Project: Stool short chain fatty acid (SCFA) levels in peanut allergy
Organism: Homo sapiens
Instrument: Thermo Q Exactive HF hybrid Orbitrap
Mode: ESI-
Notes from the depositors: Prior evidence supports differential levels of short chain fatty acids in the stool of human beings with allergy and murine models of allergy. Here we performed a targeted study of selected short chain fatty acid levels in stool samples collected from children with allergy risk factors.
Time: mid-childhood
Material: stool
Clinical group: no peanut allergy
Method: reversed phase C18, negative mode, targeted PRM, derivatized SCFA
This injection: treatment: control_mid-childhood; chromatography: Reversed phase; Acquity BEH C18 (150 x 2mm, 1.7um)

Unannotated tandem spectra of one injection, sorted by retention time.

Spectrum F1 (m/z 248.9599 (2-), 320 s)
strong (>30%): 112.984
medium (5-30%): 174.917 180.921 192.928 202.913 220.923
weak (<5%): 65.366 136.931 180.909 180.972 256.897

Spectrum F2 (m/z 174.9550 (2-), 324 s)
strong (>30%): 146.960
medium (5-30%): 118.965 174.955

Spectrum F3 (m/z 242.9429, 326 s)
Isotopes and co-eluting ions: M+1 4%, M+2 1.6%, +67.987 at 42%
strong (>30%): 146.960 174.955
medium (5-30%): 118.965
weak (<5%): 61.987

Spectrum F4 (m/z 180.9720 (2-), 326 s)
strong (>30%): 92.992 112.984 136.982
medium (5-30%): 92.919 138.038 180.973
weak (<5%): 136.909 152.916

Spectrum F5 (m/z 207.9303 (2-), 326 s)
strong (>30%): 87.924 103.919
medium (5-30%): 65.334 88.932 104.927 105.934 106.942 118.177 118.603 118.942 123.945 127.869 145.929 163.985 179.935 186.909
weak (<5%): 50.106 62.995 90.947 91.490 102.544

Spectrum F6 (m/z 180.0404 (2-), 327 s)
strong (>30%): 137.034 180.040
medium (5-30%): 122.023 136.982 150.018 178.025
weak (<5%): 107.037 112.984

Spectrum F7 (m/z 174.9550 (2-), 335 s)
strong (>30%): 146.960
medium (5-30%): 118.965 174.955

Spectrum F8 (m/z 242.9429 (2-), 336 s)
strong (>30%): 146.960 174.955
medium (5-30%): 61.987 118.965

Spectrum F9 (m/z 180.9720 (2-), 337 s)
strong (>30%): 92.992 112.984 136.982
medium (5-30%): 138.038 180.973
weak (<5%): 92.918 136.908 137.034 152.916

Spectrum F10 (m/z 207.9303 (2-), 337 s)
strong (>30%): 87.924 103.919
medium (5-30%): 54.138 88.932 90.947 104.926 105.935 106.943 118.943 119.353 123.945 127.869 161.086 179.936 192.740 225.042
weak (<5%): 50.197 53.220 55.932 61.779 64.148 77.843 145.930

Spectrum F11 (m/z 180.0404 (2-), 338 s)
strong (>30%): 137.034 180.040
medium (5-30%): 112.984 122.023 150.018 178.025
weak (<5%): 107.036 136.982

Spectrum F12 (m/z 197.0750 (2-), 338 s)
strong (>30%): 197.075
medium (5-30%): 122.023 137.034 150.018 153.051 153.063 154.069 178.025
weak (<5%): 54.091 71.576 72.635 107.036 123.054 129.054 148.059 149.067 150.074 176.366 178.058 179.030 179.064 207.563

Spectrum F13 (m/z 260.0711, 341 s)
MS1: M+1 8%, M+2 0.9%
strong (>30%): 61.987
medium (5-30%): 191.946
weak (<5%): 74.524 85.721 86.850 97.636 109.756 126.135 138.527 141.315

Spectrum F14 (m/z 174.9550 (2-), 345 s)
strong (>30%): 146.960
medium (5-30%): 118.965 174.955

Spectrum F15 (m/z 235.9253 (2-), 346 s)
strong (>30%): 87.924 102.947 103.919 146.937
medium (5-30%): 88.932 90.947 101.940 104.927 105.935 106.942 123.945 145.929 164.930 190.927 198.077
weak (<5%): 51.087 68.959 84.751 153.776 235.924

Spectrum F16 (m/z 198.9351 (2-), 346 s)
strong (>30%): 98.955 114.950 126.950 142.945 154.945 170.940
medium (5-30%): 124.934 131.070 135.044 137.034 139.039 152.023 153.051 154.068 155.056 156.074 180.030
weak (<5%): 55.443 58.948 64.323 68.014 96.940 122.023 124.029 147.016 155.069 198.935 219.681

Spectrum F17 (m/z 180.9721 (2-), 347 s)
strong (>30%): 92.992 112.984 136.982
medium (5-30%): 92.918 180.972
weak (<5%): 136.908 140.992 152.916

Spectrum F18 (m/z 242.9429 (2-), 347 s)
strong (>30%): 146.960 174.955
weak (<5%): 118.965 197.075

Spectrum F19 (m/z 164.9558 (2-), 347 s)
strong (>30%): 96.959 96.968 136.931
medium (5-30%): 78.958
weak (<5%): 74.045 108.936 121.028

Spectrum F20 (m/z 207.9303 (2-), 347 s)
strong (>30%): 87.924 103.919
medium (5-30%): 62.606 71.993 73.969 80.686 88.932 104.927 105.934 106.942 113.748 116.787 118.942 123.385 123.945 138.371 179.935 185.142
weak (<5%): 74.952

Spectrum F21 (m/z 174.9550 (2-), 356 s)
strong (>30%): 146.960
medium (5-30%): 118.965 174.955

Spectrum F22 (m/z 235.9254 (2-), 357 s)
strong (>30%): 87.924 102.947 103.919 146.937
medium (5-30%): 88.932 90.948 101.940 105.934 106.942 123.946 145.929 164.930 190.927
weak (<5%): 56.280 68.002 88.276 98.703 104.927 110.421 123.165 182.940 220.492

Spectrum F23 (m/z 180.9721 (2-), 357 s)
strong (>30%): 92.992 112.984 136.982
medium (5-30%): 180.973
weak (<5%): 57.110 92.919 136.908 152.916

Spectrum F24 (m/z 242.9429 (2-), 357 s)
strong (>30%): 146.960 174.955
medium (5-30%): 118.965
weak (<5%): 155.143

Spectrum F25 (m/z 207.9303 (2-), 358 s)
strong (>30%): 87.924 103.919
medium (5-30%): 61.987 85.928 88.931 104.927 105.934 106.942 123.945 152.445 179.935
weak (<5%): 53.342 55.045 56.996 64.338 91.815 131.296

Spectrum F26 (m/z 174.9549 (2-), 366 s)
strong (>30%): 146.960
medium (5-30%): 118.965 174.955

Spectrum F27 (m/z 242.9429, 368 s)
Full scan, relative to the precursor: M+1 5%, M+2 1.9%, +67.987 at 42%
strong (>30%): 146.960 174.955
medium (5-30%): 118.965
weak (<5%): 155.143

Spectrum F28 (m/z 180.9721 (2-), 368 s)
strong (>30%): 92.992 112.984 136.982
medium (5-30%): 180.972
weak (<5%): 92.918 136.908 152.916

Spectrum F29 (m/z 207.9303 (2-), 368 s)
strong (>30%): 87.924 103.919
medium (5-30%): 95.739 96.532 104.926 105.935 106.943 118.942 123.945 127.869 179.934
weak (<5%): 61.987 62.167 70.321 92.973 125.392 145.929

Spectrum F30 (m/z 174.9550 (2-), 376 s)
strong (>30%): 146.960
medium (5-30%): 118.965 174.955
